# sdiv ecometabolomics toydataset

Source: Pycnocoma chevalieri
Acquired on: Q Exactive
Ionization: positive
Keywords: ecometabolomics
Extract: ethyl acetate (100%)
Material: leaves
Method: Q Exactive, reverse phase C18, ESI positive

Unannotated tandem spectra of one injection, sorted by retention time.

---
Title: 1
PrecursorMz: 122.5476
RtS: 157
mz: [56.9658,70.0135,79.0187,81.0179,88.0239]
intensity: [27,14,100,16,52]

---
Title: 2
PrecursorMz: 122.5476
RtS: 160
mz: [56.9658,70.0134,79.0187,81.0178,88.0239,97.0291]
intensity: [29,12,100,17,65,3]

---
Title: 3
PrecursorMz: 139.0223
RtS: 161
mz: [56.9658,76.9991,79.0220,86.0043,95.0096,107.0005,108.9946,116.0057,120.0020,125.0109]
intensity: [30,4,11,19,9,26,2,100,3,14]

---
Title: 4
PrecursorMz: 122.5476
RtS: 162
mz: [56.9658,70.0134,79.0186,81.0178,88.0238,97.0290]
intensity: [29,12,100,15,62,3]

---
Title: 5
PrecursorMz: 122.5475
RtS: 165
mz: [56.9658,70.0134,79.0187,81.0178,88.0239,97.0290]
intensity: [28,15,100,16,50,2]

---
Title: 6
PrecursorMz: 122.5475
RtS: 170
mz: [56.9658,70.0134,79.0187,81.0178,88.0239]
intensity: [29,15,100,14,55]

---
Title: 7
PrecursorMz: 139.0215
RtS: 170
mz: [56.9658,76.9989,79.0220,86.0043,95.0094,107.0004,107.9902,116.0057,120.0020,125.0108]
intensity: [36,8,13,20,8,25,2,100,5,13]

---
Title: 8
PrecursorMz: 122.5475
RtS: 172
mz: [56.9658,70.0134,79.0186,81.0178,88.0238,97.0290]
intensity: [29,12,100,14,64,3]

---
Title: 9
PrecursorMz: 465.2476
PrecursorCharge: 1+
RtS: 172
mz: [161.0572,245.1150,249.1093,261.1095,333.1666,349.1579,377.1925,382.7595,382.8014,465.2445]
intensity: [26,20,28,6,6,10,16,10,9,100]

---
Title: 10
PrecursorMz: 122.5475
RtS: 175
mz: [56.9658,70.0134,79.0187,81.0178,88.0239,97.0291]
intensity: [29,13,100,16,66,4]

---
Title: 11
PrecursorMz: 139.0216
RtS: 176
mz: [56.9657,76.9990,79.0220,86.0043,93.0705,95.0095,107.0005,116.0056,120.0021,125.0107]
intensity: [38,6,13,23,2,7,21,100,4,13]

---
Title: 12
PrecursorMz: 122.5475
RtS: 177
mz: [56.9658,70.0134,79.0187,81.0178,88.0239,97.0290]
intensity: [31,12,100,15,67,3]

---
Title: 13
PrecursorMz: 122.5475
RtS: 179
mz: [56.9658,70.0134,79.0187,81.0178,88.0239,97.0291]
intensity: [27,15,100,12,55,2]

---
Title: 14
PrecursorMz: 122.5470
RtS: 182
mz: [56.9657,70.0133,79.0185,81.0176,88.0237,97.0289]
intensity: [29,15,100,15,54,2]

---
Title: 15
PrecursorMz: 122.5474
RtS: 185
mz: [56.9657,70.0134,79.0186,81.0177,88.0238,97.0290]
intensity: [29,15,100,12,51,2]

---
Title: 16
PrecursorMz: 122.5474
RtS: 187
mz: [56.9657,70.0134,79.0186,81.0177,88.0238,97.0290]
intensity: [27,14,100,13,53,2]

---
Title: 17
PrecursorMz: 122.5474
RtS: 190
mz: [56.9657,70.0134,79.0186,81.0178,88.0238,97.0290]
intensity: [27,13,100,13,51,2]

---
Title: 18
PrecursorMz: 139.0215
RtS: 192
mz: [56.9657,76.9989,79.0220,86.0042,95.0095,97.9916,107.0004,116.0056,125.0108]
intensity: [53,7,11,23,9,3,22,100,10]

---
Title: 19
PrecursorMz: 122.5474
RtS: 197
mz: [56.9657,70.0133,79.0186,81.0177,88.0237]
intensity: [28,15,100,12,53]

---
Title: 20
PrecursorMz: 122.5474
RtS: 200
mz: [56.9657,70.0133,79.0186,81.0177,88.0237,97.0289]
intensity: [28,16,100,11,51,2]

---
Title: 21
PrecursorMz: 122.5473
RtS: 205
mz: [56.9656,70.0133,79.0185,81.0176,88.0237,97.0288]
intensity: [31,13,100,12,67,3]

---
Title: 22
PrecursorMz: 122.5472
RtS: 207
mz: [56.9656,70.0132,79.0184,81.0175,88.0236,97.0288]
intensity: [29,12,100,10,63,3]

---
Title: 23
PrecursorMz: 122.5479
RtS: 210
mz: [56.9655,70.0131,79.0183,81.0174,88.0235,97.0286]
intensity: [30,12,100,11,64,4]

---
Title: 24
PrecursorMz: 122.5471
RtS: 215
mz: [56.9657,70.0134,79.0186,81.0177,88.0238,97.0289]
intensity: [27,14,100,10,51,2]

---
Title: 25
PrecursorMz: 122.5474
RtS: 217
mz: [56.9657,70.0134,79.0186,81.0177,88.0238]
intensity: [28,15,100,10,50]

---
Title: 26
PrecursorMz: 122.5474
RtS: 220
mz: [56.9657,70.0134,79.0186,81.0177,88.0238,97.0290]
intensity: [27,14,100,9,53,2]

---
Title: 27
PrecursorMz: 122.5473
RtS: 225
mz: [56.9657,70.0133,79.0185,81.0176,88.0237,97.0289]
intensity: [28,16,100,11,52,2]

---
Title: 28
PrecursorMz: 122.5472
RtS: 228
mz: [56.9657,70.0133,79.0185,81.0176,88.0237,97.0289]
intensity: [29,15,100,10,53,2]

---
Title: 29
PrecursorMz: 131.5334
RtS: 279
mz: [78.9993,86.0970,88.0048,97.0099,100.0145,106.0150,111.0204,115.9642,116.9721]
intensity: [3,10,100,71,2,5,4,14,5]

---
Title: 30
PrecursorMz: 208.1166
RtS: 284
mz: [84.9602,102.9705,120.9810,125.9862,143.9966,162.0070]
intensity: [100,14,3,16,31,5]

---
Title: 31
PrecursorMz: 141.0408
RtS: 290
mz: [56.9657,67.9937,76.9989,79.0220,86.0042,95.0093,98.0139,109.0199,116.9722]
intensity: [5,2,22,6,100,41,4,7,3]

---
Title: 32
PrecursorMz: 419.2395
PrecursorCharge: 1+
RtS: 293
mz: [111.0440,203.1037,221.1145,239.1248,317.1715,319.1934,337.2045,355.2146,378.2271,419.2382]
intensity: [8,15,3,63,4,49,86,31,3,100]

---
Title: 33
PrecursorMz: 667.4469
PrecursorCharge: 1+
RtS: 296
mz: [56.9657,199.0641,211.0641,217.0754,229.0749,243.0912,247.0855,335.1895,353.1999,371.2108]
intensity: [11,14,14,15,100,7,64,38,70,22]

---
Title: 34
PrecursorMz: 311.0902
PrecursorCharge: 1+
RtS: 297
mz: [116.9848,131.0004,143.0007,158.9953,173.0112,174.9902,247.0475,265.0581,270.0635,288.0741]
intensity: [33,13,7,27,11,16,100,65,64,7]

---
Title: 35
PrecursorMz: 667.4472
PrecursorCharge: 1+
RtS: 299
mz: [56.9657,199.0648,211.0640,217.0745,229.0748,241.0747,247.0853,335.1898,353.2003,371.2107]
intensity: [12,14,14,13,100,9,63,49,86,19]

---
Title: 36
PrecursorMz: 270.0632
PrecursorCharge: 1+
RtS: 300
mz: [116.9851,131.0000,158.9952,161.0105,173.0107,174.9899,177.0054,189.0055,229.0372,229.2353]
intensity: [22,30,83,28,16,100,65,20,46,17]

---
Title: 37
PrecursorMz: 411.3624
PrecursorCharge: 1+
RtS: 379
mz: [69.0710,81.0708,95.0865,109.1017,123.1177,137.1330,149.1332,243.2115,393.3537,411.3684]
intensity: [28,72,95,34,28,100,13,27,30,78]

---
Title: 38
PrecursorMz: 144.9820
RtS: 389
mz: [62.9299,72.0814,100.0759,100.1125,103.9558,121.9663,144.9819]
intensity: [16,4,5,75,3,100,7]

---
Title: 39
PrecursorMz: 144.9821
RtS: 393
mz: [62.9299,72.0818,100.0759,100.1125,103.9560,121.9662,144.9821]
intensity: [18,3,3,57,5,100,7]

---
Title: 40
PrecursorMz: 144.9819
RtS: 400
mz: [62.9299,100.0762,100.1125,103.9557,121.9662,144.9820]
intensity: [16,2,40,4,100,8]

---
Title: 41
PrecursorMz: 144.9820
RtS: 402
mz: [62.9299,72.0813,100.0761,100.1125,103.9557,121.9662,144.9821]
intensity: [18,2,3,42,5,100,6]

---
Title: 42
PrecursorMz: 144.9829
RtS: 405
mz: [62.9303,100.0768,100.1131,103.9564,121.9670,144.9830]
intensity: [18,3,39,4,100,6]

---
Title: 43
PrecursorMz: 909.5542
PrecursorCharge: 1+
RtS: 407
mz: [327.3018,382.6916,382.7381,442.0358,537.2272,537.2991,539.2469,581.2178,909.5514]
intensity: [2,11,5,2,15,3,17,5,100]

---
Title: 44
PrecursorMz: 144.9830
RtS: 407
mz: [62.9302,100.1130,103.9563,121.9669,144.9828]
intensity: [16,37,4,100,9]

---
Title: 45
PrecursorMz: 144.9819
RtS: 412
mz: [62.9301,100.0764,100.1128,103.9561,121.9667,144.9825]
intensity: [17,3,36,4,100,9]

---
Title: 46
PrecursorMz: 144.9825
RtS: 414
mz: [62.9301,100.0764,100.1128,103.9561,121.9666,144.9825]
intensity: [15,2,28,3,100,8]

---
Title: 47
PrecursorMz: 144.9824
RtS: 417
mz: [62.9301,100.0764,100.1128,103.9560,121.9666,144.9824]
intensity: [17,3,27,4,100,8]

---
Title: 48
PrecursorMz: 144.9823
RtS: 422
mz: [62.9301,100.0765,100.1128,103.9560,121.9666,144.9824]
intensity: [17,3,23,3,100,9]

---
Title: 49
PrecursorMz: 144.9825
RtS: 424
mz: [62.9301,100.0764,100.1128,103.9560,121.9666,144.9826]
intensity: [16,3,19,4,100,6]

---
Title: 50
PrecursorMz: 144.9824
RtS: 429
mz: [62.9301,100.0763,100.1128,103.9561,121.9667,144.9824]
intensity: [17,3,17,5,100,7]

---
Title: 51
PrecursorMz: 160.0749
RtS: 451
mz: [92.0377,93.0454,118.0404,119.0485,120.0563,133.0640,137.0590,138.0665,145.0512,160.0750]
intensity: [11,7,4,30,100,40,5,37,2,74]

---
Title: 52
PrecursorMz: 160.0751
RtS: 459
mz: [92.0379,93.0459,118.0407,119.0488,120.0565,132.0566,133.0642,137.0590,138.0670,160.0753]
intensity: [14,8,6,31,100,5,39,2,39,79]

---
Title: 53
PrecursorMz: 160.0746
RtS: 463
mz: [92.0377,93.0454,118.0404,119.0483,120.0560,132.0556,133.0637,137.0587,138.0665,160.0747]
intensity: [13,13,5,35,100,3,46,5,40,72]

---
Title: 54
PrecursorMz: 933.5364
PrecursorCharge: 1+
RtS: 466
mz: [382.6859,382.7295,505.2232,517.2234,533.2532,577.2421,605.2355,618.2460,915.5271,933.5375]
intensity: [14,13,19,9,10,8,6,19,58,100]

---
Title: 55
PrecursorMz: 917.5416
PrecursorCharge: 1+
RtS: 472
mz: [382.6808,473.1899,474.2045,487.2127,501.2271,529.2253,589.2444,839.5046,899.5260,917.5419]
intensity: [14,12,16,68,23,43,73,19,42,100]

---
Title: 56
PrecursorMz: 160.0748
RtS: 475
mz: [92.0377,93.0453,118.0405,119.0485,120.0561,132.0561,133.0640,137.0590,138.0665,160.0749]
intensity: [14,12,5,33,100,6,35,4,47,75]

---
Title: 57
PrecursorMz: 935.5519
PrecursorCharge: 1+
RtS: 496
mz: [420.2312,461.2351,465.2291,503.2435,504.2505,507.2764,534.2703,551.2719,579.2590,935.5524]
intensity: [11,8,16,37,11,7,12,12,23,100]

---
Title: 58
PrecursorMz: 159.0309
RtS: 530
mz: [55.9353,72.9379,79.0219,81.0177,90.9482,116.0054,128.9508,135.9453,146.9612,153.9558]
intensity: [51,14,100,96,10,12,51,27,35,22]

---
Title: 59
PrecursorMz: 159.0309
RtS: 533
mz: [55.9353,72.9379,79.0219,81.0177,90.9482,116.0055,128.9508,135.9454,146.9612,153.9558]
intensity: [58,15,97,100,13,15,52,26,36,26]

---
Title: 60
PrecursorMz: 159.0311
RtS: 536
mz: [55.9353,72.9380,79.0220,81.0178,90.9483,116.0056,128.9510,135.9455,146.9614,153.9560]
intensity: [44,12,98,100,9,16,43,21,29,18]

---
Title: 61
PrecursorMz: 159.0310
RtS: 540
mz: [55.9354,72.9380,79.0220,81.0178,90.9483,116.0056,128.9510,135.9455,146.9614,153.9560]
intensity: [51,13,100,98,11,19,47,22,35,22]
